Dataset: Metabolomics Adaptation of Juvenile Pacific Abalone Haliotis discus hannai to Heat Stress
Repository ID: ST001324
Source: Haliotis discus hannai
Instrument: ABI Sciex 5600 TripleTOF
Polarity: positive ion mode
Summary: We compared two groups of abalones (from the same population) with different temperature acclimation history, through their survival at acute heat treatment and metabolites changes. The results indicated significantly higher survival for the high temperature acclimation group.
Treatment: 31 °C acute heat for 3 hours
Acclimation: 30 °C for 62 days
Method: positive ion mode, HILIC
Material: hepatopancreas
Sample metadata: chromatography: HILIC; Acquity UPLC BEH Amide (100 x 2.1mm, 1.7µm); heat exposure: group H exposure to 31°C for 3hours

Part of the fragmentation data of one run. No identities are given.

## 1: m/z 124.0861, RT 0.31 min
42.0293 = 100
45.0290 = 1
54.0288 = 2
78.0266 = 8
80.0390 = 10
81.0467 = 2
83.0514 = 2
94.0162 = 3
97.0280 = 2
109.0384 = 2

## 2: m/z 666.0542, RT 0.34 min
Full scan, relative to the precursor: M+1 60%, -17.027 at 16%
85.0948 = 36
156.0285 = 36
167.0663 = 36
311.2262 = 36
500.9871 = 100
508.9761 = 64
514.0164 = 64
553.2615 = 64
609.3569 = 64
610.3217 = 100

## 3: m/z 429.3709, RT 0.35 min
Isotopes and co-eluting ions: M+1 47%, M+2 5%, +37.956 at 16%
71.0751 = 9
73.0541 = 6
83.0424 = 6
85.0935 = 6
149.0796 = 12
163.0961 = 16
165.0725 = 100
191.0884 = 9
198.1255 = 9
215.1542 = 12

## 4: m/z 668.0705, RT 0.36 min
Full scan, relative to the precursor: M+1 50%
165.0937 = 25
293.0887 = 25
370.0044 = 25
374.9948 = 50
429.3649 = 50
496.0053 = 75
511.0238 = 50
516.0585 = 100
651.0639 = 50
668.0798 = 100

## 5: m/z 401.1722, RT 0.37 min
57.0625 = 100
95.0395 = 100
114.0829 = 100
122.0567 = 100
133.0733 = 100
165.0797 = 100
171.1172 = 100
180.0975 = 100
189.9247 = 100
199.1415 = 100

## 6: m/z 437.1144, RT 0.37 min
71.0522 = 86
81.0681 = 100
85.0689 = 86
86.9245 = 86
88.0523 = 86
102.1323 = 86
210.1452 = 100
225.1378 = 100
355.1386 = 100
357.0638 = 100

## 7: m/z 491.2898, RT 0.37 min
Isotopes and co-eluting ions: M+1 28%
74.0625 = 29
100.1116 = 67
185.0952 = 33
223.1475 = 33
227.1813 = 33
267.1447 = 33
323.1005 = 67
379.1561 = 100
435.2435 = 67
473.1713 = 33

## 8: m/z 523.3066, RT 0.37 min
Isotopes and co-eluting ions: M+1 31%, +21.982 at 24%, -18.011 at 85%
109.0994 = 40
165.0973 = 40
223.2105 = 20
245.0551 = 100
249.1616 = 20
251.1441 = 40
283.0338 = 20
284.0395 = 20
285.0754 = 40
443.3430 = 40

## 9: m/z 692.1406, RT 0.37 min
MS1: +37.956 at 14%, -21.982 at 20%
135.1222 = 12
180.1106 = 12
203.1780 = 12
208.9816 = 12
212.1115 = 12
216.1315 = 12
221.0700 = 12
245.0419 = 12
442.1573 = 14
692.1378 = 100

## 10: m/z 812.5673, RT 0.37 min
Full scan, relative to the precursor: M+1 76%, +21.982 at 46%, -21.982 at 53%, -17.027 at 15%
229.1979 = 43
239.1038 = 43
239.2451 = 43
274.2098 = 50
521.2974 = 100
692.1526 = 50
732.4927 = 50
759.5238 = 100
777.5292 = 50
812.5578 = 100

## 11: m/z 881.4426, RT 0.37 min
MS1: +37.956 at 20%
121.1067 = 21
249.1616 = 21
281.1834 = 21
297.2485 = 21
565.2438 = 100
566.2499 = 50
783.4612 = 25
845.1359 = 25
863.4417 = 50
881.4472 = 50

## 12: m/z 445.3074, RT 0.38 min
73.0409 = 86
82.0580 = 86
109.0854 = 86
121.0914 = 86
129.0900 = 86
145.0867 = 86
147.0517 = 100
149.0109 = 86
165.0797 = 100
167.0535 = 100

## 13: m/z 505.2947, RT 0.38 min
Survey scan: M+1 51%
83.0974 = 29
95.0865 = 29
109.1039 = 33
165.0919 = 33
245.0463 = 100
279.0901 = 67
285.0825 = 33
339.1192 = 33
400.9767 = 33
425.3357 = 67

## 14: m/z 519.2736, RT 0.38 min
43.0021 = 43
56.0535 = 43
151.0910 = 50
281.0515 = 50
285.0754 = 50
285.2083 = 50
446.9334 = 50
473.9572 = 50
474.9336 = 50
519.2717 = 100

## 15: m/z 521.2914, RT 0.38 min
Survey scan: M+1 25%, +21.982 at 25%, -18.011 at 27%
81.0718 = 43
135.1189 = 50
165.0900 = 50
185.1181 = 50
245.0463 = 50
281.0491 = 100
283.0291 = 50
285.0778 = 50
397.1617 = 50
504.2578 = 50

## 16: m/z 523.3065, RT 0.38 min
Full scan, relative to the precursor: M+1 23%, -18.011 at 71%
85.0650 = 33
95.0906 = 29
134.0951 = 29
142.9439 = 29
165.0991 = 67
223.0594 = 33
245.0419 = 100
281.0373 = 33
285.0730 = 67
441.3303 = 33

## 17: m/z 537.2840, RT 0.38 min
147.0676 = 22
148.0645 = 9
221.0846 = 11
281.0491 = 61
282.0536 = 100
327.9608 = 9
342.0185 = 17
415.0294 = 29
416.0263 = 32
504.1032 = 23

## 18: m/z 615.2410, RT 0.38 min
89.0652 = 50
147.0642 = 75
148.0663 = 100
281.0609 = 50
282.0465 = 100
357.0665 = 50
415.2470 = 75
416.0378 = 100
504.1095 = 75
598.2358 = 75

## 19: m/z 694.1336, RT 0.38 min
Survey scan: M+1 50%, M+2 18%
221.1223 = 86
232.2417 = 86
284.0466 = 86
285.1181 = 86
318.0258 = 86
355.1281 = 100
357.0585 = 86
359.0555 = 86
569.2165 = 100
598.1946 = 100

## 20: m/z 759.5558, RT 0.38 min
250.9860 = 50
281.0491 = 75
282.0677 = 50
295.0962 = 25
342.0133 = 25
355.0751 = 25
431.0729 = 50
504.1032 = 50
505.0912 = 50
694.1208 = 100

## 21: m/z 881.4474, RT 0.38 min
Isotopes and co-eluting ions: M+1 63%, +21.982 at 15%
201.1699 = 43
221.0909 = 43
233.1828 = 43
281.0491 = 100
429.0971 = 50
430.0699 = 100
504.0748 = 50
565.2505 = 100
577.5074 = 50
759.2256 = 50

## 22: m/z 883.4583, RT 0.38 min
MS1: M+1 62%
99.0584 = 21
269.2504 = 21
286.8862 = 21
288.1037 = 21
291.2152 = 21
370.3586 = 21
565.2272 = 100
566.2332 = 25
881.7267 = 25
883.4551 = 50

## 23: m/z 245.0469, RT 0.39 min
41.0395 = 43
44.0471 = 43
55.0479 = 43
84.0403 = 100
95.0765 = 50
100.0633 = 100
111.0357 = 100
126.0460 = 50
165.0779 = 50
200.1402 = 50

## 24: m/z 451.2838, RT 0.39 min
45.0364 = 29
71.0534 = 29
72.0924 = 29
74.0951 = 29
79.0563 = 29
83.8691 = 29
109.1039 = 100
165.0937 = 100
237.1500 = 33
433.3166 = 33

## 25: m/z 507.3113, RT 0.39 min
86.0998 = 43
97.1101 = 43
113.0686 = 43
135.1140 = 50
165.0937 = 50
205.1276 = 50
245.0551 = 100
425.3270 = 50
427.2448 = 50
490.2697 = 50

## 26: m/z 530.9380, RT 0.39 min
97.1004 = 29
113.1298 = 29
123.0163 = 29
382.9058 = 33
383.8936 = 33
384.9213 = 100
412.9337 = 67
438.9247 = 67
450.8813 = 67
484.9294 = 33

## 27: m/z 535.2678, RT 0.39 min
46.0702 = 17
57.0723 = 17
69.0423 = 17
97.0671 = 17
113.0626 = 20
209.1055 = 40
307.0974 = 20
363.1786 = 100
419.2426 = 100
475.2859 = 60

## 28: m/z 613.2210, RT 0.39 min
147.0693 = 27
221.0805 = 40
222.0824 = 67
224.0847 = 27
281.0515 = 27
355.0751 = 40
356.0741 = 67
357.0718 = 93
358.0656 = 100
580.1242 = 40

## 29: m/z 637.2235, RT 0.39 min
205.1336 = 43
221.0972 = 50
222.0803 = 50
223.2168 = 43
268.0021 = 43
356.0529 = 100
358.0762 = 50
417.0215 = 50
585.1953 = 50
619.1793 = 50

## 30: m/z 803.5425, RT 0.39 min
163.1207 = 43
193.0635 = 43
197.1935 = 43
238.1574 = 43
272.1335 = 43
285.0801 = 43
337.2146 = 43
371.1135 = 43
637.2935 = 50
705.5594 = 100

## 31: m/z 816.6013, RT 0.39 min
109.0994 = 50
111.1166 = 43
123.1238 = 43
161.0971 = 43
245.0507 = 100
425.2256 = 50
427.3291 = 50
507.3044 = 100
525.2384 = 100
700.6149 = 100

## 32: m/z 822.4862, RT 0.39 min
313.2697 = 67
319.1620 = 33
507.3012 = 33
523.4686 = 33
526.1760 = 33
537.4794 = 33
544.2083 = 100
549.4890 = 67
551.4606 = 33
701.2139 = 33

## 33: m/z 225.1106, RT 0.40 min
43.0153 = 43
55.0458 = 50
67.0433 = 50
98.0842 = 100
105.0320 = 50
112.0449 = 50
124.0300 = 50
151.0143 = 50
155.0103 = 50
209.0091 = 100

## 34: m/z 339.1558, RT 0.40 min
59.0510 = 100
78.9813 = 100
95.0892 = 100
101.0686 = 100
102.0613 = 100
167.0803 = 100
179.0674 = 100
223.9670 = 100
251.9777 = 100
259.0645 = 100

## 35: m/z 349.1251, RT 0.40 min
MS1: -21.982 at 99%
43.0215 = 43
45.0326 = 50
96.0880 = 50
98.9885 = 100
114.0929 = 50
133.1027 = 50
194.0880 = 50
207.1067 = 100
225.1146 = 100
269.1075 = 50

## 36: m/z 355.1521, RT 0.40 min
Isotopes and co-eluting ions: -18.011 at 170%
45.0354 = 100
55.0574 = 86
73.0489 = 100
87.0438 = 100
129.0629 = 100
161.0936 = 100
194.0880 = 100
201.0244 = 100
284.9995 = 100
319.1720 = 100

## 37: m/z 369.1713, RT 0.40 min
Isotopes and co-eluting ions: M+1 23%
101.0643 = 100
107.0702 = 33
109.1039 = 33
135.1189 = 33
145.0653 = 33
147.1120 = 33
161.1328 = 33
219.0500 = 67
243.2020 = 67
324.3242 = 67

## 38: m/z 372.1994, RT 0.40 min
57.0702 = 33
74.1036 = 33
86.0959 = 33
101.0643 = 33
111.0455 = 67
112.0533 = 33
129.0581 = 67
183.1198 = 67
228.1758 = 100
310.1783 = 67

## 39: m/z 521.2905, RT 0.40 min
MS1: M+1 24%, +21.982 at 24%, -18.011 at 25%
83.0539 = 50
89.0613 = 43
115.0737 = 43
163.1476 = 50
223.0594 = 50
245.0463 = 100
271.2255 = 50
282.0441 = 50
371.1595 = 50
441.2919 = 50

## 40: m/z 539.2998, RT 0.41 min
147.0659 = 25
165.0937 = 17
245.0507 = 17
281.0562 = 25
282.0489 = 100
283.0527 = 33
284.0561 = 42
301.0644 = 17
417.0272 = 25
506.1213 = 25

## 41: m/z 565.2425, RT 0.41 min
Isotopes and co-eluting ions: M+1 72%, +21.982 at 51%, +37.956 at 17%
177.1077 = 50
223.0657 = 50
281.0703 = 50
282.0559 = 50
283.0409 = 50
299.3163 = 50
397.2093 = 50
414.1825 = 100
449.3281 = 100
565.2472 = 100

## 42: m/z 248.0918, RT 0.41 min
55.0156 = 43
58.0647 = 43
83.0488 = 43
85.0326 = 43
85.9942 = 43
88.0469 = 43
95.0135 = 43
97.0543 = 43
100.0647 = 100
111.0298 = 50

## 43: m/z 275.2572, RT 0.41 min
42.0364 = 86
43.0528 = 86
45.0392 = 86
59.0640 = 86
61.0503 = 86
113.0626 = 100
149.0271 = 100
177.0273 = 100
213.0745 = 100
248.2220 = 100

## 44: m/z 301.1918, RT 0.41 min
69.0656 = 33
74.0975 = 33
114.0945 = 67
128.0750 = 67
168.1410 = 67
170.1587 = 100
196.1353 = 67
198.1518 = 67
281.0538 = 67
284.1248 = 67

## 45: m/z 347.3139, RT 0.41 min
41.0392 = 43
45.0373 = 43
57.0713 = 43
72.0459 = 43
75.0465 = 43
89.0679 = 50
98.9871 = 100
128.0448 = 50
217.0725 = 50
267.1011 = 50

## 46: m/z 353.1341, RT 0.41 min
57.0723 = 100
59.0521 = 33
87.0451 = 33
89.0400 = 33
114.0929 = 67
116.0571 = 33
121.0665 = 33
142.9271 = 33
172.1202 = 67
256.1371 = 67

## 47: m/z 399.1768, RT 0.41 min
60.0476 = 86
71.0806 = 86
91.0589 = 86
95.0878 = 86
101.0601 = 86
106.0736 = 86
108.0554 = 86
142.9422 = 100
150.0289 = 100
319.1093 = 100

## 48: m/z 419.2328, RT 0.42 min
43.0565 = 67
57.0723 = 67
71.0901 = 100
85.1013 = 67
105.0427 = 29
111.0440 = 29
121.1005 = 29
149.0254 = 100
399.2929 = 33
419.2340 = 33

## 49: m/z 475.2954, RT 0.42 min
40.9636 = 29
71.0877 = 29
88.0483 = 29
110.1057 = 29
249.1549 = 100
251.0550 = 33
307.1121 = 33
363.1919 = 100
419.2168 = 33
433.0007 = 67

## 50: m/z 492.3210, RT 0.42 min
60.0454 = 17
68.0545 = 17
69.0738 = 17
165.0919 = 40
251.0528 = 20
307.0851 = 20
363.1652 = 100
412.3028 = 20
419.2311 = 40
475.3318 = 60

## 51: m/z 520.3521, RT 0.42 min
46.0692 = 100
59.0662 = 86
89.0652 = 100
281.0420 = 100
282.0606 = 100
363.1893 = 100
419.2225 = 100
475.3012 = 100
492.2974 = 100
503.3053 = 100

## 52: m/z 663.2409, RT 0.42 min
99.0892 = 15
133.0848 = 15
136.0582 = 15
420.9506 = 17
495.2420 = 17
503.3210 = 35
551.3287 = 52
571.2030 = 35
607.3856 = 100
631.2029 = 35

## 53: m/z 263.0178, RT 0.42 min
56.0407 = 86
59.0442 = 100
69.0638 = 86
77.0330 = 86
81.0252 = 100
123.0008 = 100
164.9967 = 100
207.0856 = 100
220.9851 = 100
235.0774 = 100

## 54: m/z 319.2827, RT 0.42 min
45.0364 = 50
46.0339 = 43
53.0440 = 43
78.9863 = 100
89.0626 = 100
141.0133 = 100
157.0474 = 50
163.0309 = 50
204.1125 = 50
301.2034 = 50

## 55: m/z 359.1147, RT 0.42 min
74.0963 = 50
165.0991 = 50
170.1477 = 50
215.1719 = 50
245.0529 = 50
252.1026 = 50
278.0862 = 50
329.0560 = 50
336.2270 = 50
359.1114 = 100

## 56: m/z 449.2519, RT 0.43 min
57.0734 = 50
72.0888 = 50
109.0833 = 50
149.0237 = 50
150.0220 = 50
221.1139 = 50
287.1171 = 50
341.2523 = 50
369.2885 = 100
431.2947 = 100

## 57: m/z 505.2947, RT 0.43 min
133.0654 = 33
135.1189 = 33
137.1356 = 33
149.1335 = 33
165.0864 = 67
245.0485 = 67
279.0878 = 100
369.3020 = 67
425.3299 = 67
460.2723 = 67

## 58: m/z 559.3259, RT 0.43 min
211.0690 = 100
245.0507 = 50
269.0084 = 50
283.1450 = 50
325.1244 = 50
426.3275 = 50
443.3518 = 50
479.2830 = 50
488.2897 = 50
505.2997 = 50

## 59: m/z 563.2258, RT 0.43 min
251.1931 = 25
267.0230 = 25
447.3226 = 25
465.3299 = 50
478.1884 = 25
483.3371 = 25
485.1801 = 25
517.2211 = 25
545.2118 = 100
563.2311 = 75

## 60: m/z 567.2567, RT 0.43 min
72.0841 = 86
271.1445 = 100
366.1519 = 100
429.2892 = 100
465.2874 = 100
519.2141 = 100
535.1948 = 100
545.1888 = 100
549.2486 = 100
563.2211 = 100

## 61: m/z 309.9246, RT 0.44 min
43.0153 = 19
57.0657 = 9
59.0453 = 9
83.0539 = 9
96.0367 = 28
101.0482 = 37
166.1086 = 37
183.1369 = 19
236.1105 = 19
264.8407 = 100

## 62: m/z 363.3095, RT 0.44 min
45.0383 = 33
57.0744 = 67
69.0715 = 33
85.1065 = 67
89.0626 = 100
111.0440 = 33
133.0848 = 33
149.0614 = 33
197.1718 = 33
240.1501 = 33

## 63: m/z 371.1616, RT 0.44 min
71.0889 = 23
73.0501 = 46
101.0643 = 58
111.0485 = 35
129.0581 = 58
165.0937 = 35
210.1554 = 46
227.1750 = 100
245.0529 = 35
371.1595 = 58

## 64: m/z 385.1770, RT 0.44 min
59.0564 = 20
71.0865 = 40
89.0666 = 20
100.0736 = 20
101.0234 = 20
128.0734 = 40
130.0482 = 20
145.0924 = 20
162.0706 = 20
385.1750 = 100

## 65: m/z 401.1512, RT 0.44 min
68.9944 = 29
70.0642 = 29
74.0951 = 29
98.9857 = 29
100.0779 = 29
109.1053 = 29
114.0945 = 33
321.1106 = 33
385.1805 = 33
401.1512 = 100

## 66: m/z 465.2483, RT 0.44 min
59.0640 = 6
89.0639 = 11
121.1020 = 6
133.0897 = 6
177.1058 = 6
221.1014 = 6
344.0121 = 11
363.3125 = 11
385.2964 = 100
385.4619 = 6

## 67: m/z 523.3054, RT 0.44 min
89.0626 = 50
133.0881 = 50
165.0991 = 25
205.1175 = 25
239.1473 = 25
245.0551 = 50
281.0538 = 25
285.0778 = 25
407.3358 = 100
422.1509 = 25

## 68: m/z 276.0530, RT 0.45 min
46.0579 = 21
112.0717 = 25
131.0838 = 25
137.0464 = 100
148.0895 = 50
186.1308 = 25
214.1146 = 25
216.9967 = 25
233.1466 = 25
234.1734 = 25

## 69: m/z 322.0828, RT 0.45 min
43.0178 = 33
69.0750 = 67
93.0706 = 33
97.0630 = 33
101.0643 = 67
105.0341 = 100
127.0766 = 33
177.1171 = 33
178.1209 = 67
215.0709 = 33

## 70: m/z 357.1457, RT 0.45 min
83.0884 = 100
101.0643 = 50
114.0629 = 50
139.0379 = 50
168.1410 = 50
178.1265 = 50
183.1065 = 50
198.1498 = 50
209.1279 = 50
322.2448 = 100

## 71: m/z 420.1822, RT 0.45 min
43.0584 = 43
58.0725 = 43
71.0854 = 50
117.0721 = 50
119.0831 = 50
149.0271 = 100
161.1364 = 50
171.1150 = 50
272.0639 = 100
312.1043 = 100

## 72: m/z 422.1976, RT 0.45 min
46.0721 = 50
89.0546 = 50
95.0865 = 50
99.0766 = 50
120.0835 = 50
133.0881 = 50
202.0678 = 50
260.0381 = 50
360.1614 = 100
422.1971 = 100

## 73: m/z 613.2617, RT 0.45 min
74.0504 = 23
147.0642 = 23
223.0804 = 34
355.0751 = 34
356.0688 = 56
357.0745 = 56
358.0683 = 56
448.1701 = 100
553.2408 = 34
583.2558 = 34

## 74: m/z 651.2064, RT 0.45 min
89.0639 = 43
117.0919 = 43
373.1520 = 50
415.2299 = 100
448.1820 = 50
546.1605 = 50
583.2660 = 50
601.1713 = 50
628.3746 = 50
651.2002 = 100

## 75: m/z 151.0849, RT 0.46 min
43.0153 = 43
45.0271 = 50
64.0110 = 43
67.0479 = 50
77.0343 = 43
78.0365 = 43
79.0352 = 43
82.0606 = 50
108.0678 = 50
109.0707 = 100

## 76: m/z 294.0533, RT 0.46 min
57.0755 = 50
59.0521 = 100
87.0359 = 50
97.0644 = 100
100.0399 = 50
101.0671 = 50
115.0405 = 100
137.0467 = 50
150.0513 = 50
157.0509 = 50

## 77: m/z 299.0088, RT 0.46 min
73.0513 = 33
75.0416 = 33
83.0142 = 33
85.0611 = 33
88.1143 = 67
97.0976 = 33
170.1587 = 100
198.1439 = 67
267.0115 = 67
283.0575 = 67

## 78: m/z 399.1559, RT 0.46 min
43.0215 = 86
67.0531 = 86
74.0975 = 86
85.1026 = 86
101.0629 = 100
105.0730 = 86
107.0848 = 86
151.0807 = 100
184.1367 = 100
319.1771 = 100

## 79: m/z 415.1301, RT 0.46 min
73.0513 = 43
86.0633 = 43
88.0575 = 43
89.0586 = 43
107.0455 = 50
189.0159 = 50
217.1139 = 50
399.1666 = 50
399.2929 = 50
415.1296 = 100

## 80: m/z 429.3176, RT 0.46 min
57.0713 = 17
75.0915 = 17
95.0892 = 20
147.0676 = 20
163.0776 = 20
165.0955 = 20
205.1175 = 20
341.0186 = 20
384.3233 = 20
429.3183 = 100

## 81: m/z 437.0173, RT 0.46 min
181.1002 = 50
223.1391 = 50
275.0622 = 50
282.0465 = 50
337.1785 = 50
356.9922 = 100
357.2338 = 50
419.0010 = 50
429.0738 = 50
429.3067 = 100

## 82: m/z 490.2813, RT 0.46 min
57.0755 = 43
63.9879 = 43
73.0489 = 43
87.0451 = 43
248.1091 = 50
289.1470 = 50
358.1640 = 100
410.1200 = 50
430.0699 = 50
437.1776 = 50

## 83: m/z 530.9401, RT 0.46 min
105.0053 = 4
258.0049 = 9
286.0086 = 13
382.9113 = 9
384.9158 = 86
411.9120 = 17
412.9080 = 100
426.9283 = 9
484.9232 = 13
512.9316 = 13

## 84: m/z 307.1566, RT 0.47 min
55.0521 = 33
57.0668 = 33
67.0502 = 33
71.0799 = 67
83.0770 = 100
93.0595 = 33
95.0779 = 67
99.0677 = 33
109.0913 = 33
115.0636 = 67

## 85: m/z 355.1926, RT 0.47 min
57.0744 = 33
107.0600 = 33
109.0965 = 33
115.0797 = 33
116.0511 = 33
128.0686 = 33
129.0581 = 33
149.0974 = 33
171.0103 = 100
174.0948 = 33

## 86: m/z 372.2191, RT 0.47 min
69.0715 = 50
101.0643 = 100
142.1219 = 100
185.0283 = 100
210.1513 = 100
211.1588 = 100
213.0560 = 100
227.1729 = 100
228.1545 = 100
337.1862 = 100

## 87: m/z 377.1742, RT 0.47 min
45.0354 = 50
57.0691 = 50
89.0599 = 100
133.0864 = 50
149.0271 = 50
228.1843 = 50
247.0301 = 50
297.0838 = 50
372.2107 = 50
377.1776 = 50

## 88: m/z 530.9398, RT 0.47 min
258.0139 = 21
286.0133 = 26
382.9058 = 21
384.9241 = 92
411.8977 = 61
412.9165 = 100
422.8846 = 10
438.9247 = 10
466.9318 = 10
512.9507 = 16

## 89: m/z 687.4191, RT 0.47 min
222.0845 = 54
223.0846 = 41
344.0121 = 54
356.0661 = 68
357.0692 = 54
377.0985 = 93
409.1217 = 100
430.0815 = 73
431.0817 = 74
432.0889 = 91

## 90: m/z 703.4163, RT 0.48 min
342.0185 = 37
377.0958 = 37
407.1090 = 55
409.1274 = 37
425.1184 = 100
431.0905 = 37
503.2832 = 37
652.5349 = 37
687.1853 = 73
687.5021 = 37

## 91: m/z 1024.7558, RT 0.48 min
63.0237 = 4
67.0554 = 4
313.2747 = 43
407.0835 = 5
425.1126 = 10
597.4799 = 100
598.1602 = 5
703.5341 = 5
989.7136 = 5
1007.7034 = 10

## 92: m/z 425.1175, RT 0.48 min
45.0309 = 50
89.0465 = 100
133.0701 = 100
177.0985 = 50
245.0220 = 100
263.0714 = 50
271.0603 = 50
329.0606 = 100
339.0200 = 100
347.0593 = 100

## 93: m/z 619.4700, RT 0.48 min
81.0731 = 6
91.0536 = 6
93.0747 = 6
97.0671 = 6
133.0994 = 9
313.2672 = 9
333.2498 = 9
597.4833 = 25
601.5089 = 9
619.4661 = 100

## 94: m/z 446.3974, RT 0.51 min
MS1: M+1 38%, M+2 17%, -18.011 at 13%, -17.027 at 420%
73.0501 = 2
83.0884 = 2
147.0659 = 2
164.1039 = 4
165.0919 = 2
203.1320 = 2
275.0227 = 2
342.0109 = 10
386.3483 = 3
428.3816 = 100

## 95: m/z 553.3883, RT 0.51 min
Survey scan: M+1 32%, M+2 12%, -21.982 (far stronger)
149.1318 = 4
164.1093 = 4
263.1975 = 4
313.1779 = 63
336.2685 = 4
342.0109 = 7
386.3538 = 7
428.3903 = 100
525.2453 = 22
553.3867 = 54

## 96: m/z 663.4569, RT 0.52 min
277.1849 = 26
313.2724 = 16
333.2321 = 16
334.2409 = 21
336.2581 = 16
361.2665 = 26
495.2643 = 35
551.3258 = 58
607.3654 = 100
610.4030 = 60

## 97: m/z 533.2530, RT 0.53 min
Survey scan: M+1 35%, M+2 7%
461.2350 = 1
477.2614 = 1
503.2427 = 4
505.2496 = 2
533.2498 = 100

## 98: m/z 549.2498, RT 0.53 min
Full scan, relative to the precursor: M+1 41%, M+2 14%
476.2120 = 2
477.2184 = 1
493.2555 = 1
503.2458 = 5
505.2465 = 4
519.2338 = 4
521.2402 = 6
531.2300 = 1
533.2433 = 74
549.2458 = 100

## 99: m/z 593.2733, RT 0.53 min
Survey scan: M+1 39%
461.2259 = 17
477.2521 = 6
489.2626 = 6
503.2364 = 100
505.2591 = 2
533.2498 = 60
534.2562 = 6
551.2500 = 4
581.3879 = 2
593.2665 = 3

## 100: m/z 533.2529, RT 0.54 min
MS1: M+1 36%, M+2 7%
461.2229 = 2
477.2552 = 1
503.2364 = 9
505.2465 = 2
533.2465 = 100
